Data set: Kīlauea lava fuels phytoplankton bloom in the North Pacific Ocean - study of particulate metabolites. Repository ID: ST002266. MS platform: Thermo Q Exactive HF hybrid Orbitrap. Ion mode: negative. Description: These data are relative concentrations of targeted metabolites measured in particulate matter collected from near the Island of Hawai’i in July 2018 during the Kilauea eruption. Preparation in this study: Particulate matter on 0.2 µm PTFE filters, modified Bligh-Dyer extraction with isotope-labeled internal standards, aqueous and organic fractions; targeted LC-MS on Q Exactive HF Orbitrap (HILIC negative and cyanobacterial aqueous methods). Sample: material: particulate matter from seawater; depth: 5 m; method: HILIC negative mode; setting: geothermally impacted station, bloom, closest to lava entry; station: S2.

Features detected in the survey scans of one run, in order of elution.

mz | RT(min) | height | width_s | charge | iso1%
95.0239 | 21.41 | 1.6e5 | 3 | - | -
129.0911 | 21.41 | 1.0e5 | 71 | - | -
107.0433 | 21.41 | 1.0e5 | 8 | - | -
171.1384 | 21.42 | 6.6e4 | 16 | - | -
60.9739 | 21.44 | 1.3e5 | 15 | - | -
61.0102 | 21.44 | 1.2e5 | 15 | - | -
107.9331 | 21.44 | 1.1e5 | 20 | - | -
140.9647 | 21.44 | 1.1e5 | 56 | - | -
112.9846 | 21.45 | 7.2e4 | 7 | - | -
172.9762 | 21.45 | 6.3e4 | 13 | - | -
212.8342 | 21.45 | 5.8e4 | 7 | - | -
114.9351 | 21.47 | 3.0e5 | 6 | - | -
60.9566 | 21.47 | 2.1e5 | 26 | - | -
150.9586 | 21.48 | 1.7e5 | 82 | - | -
60.8697 | 21.50 | 3.5e5 | 5 | - | -
211.0625 | 21.53 | 2.8e5 | 3 | - | -
68.9967 | 21.53 | 2.3e5 | 5 | - | -
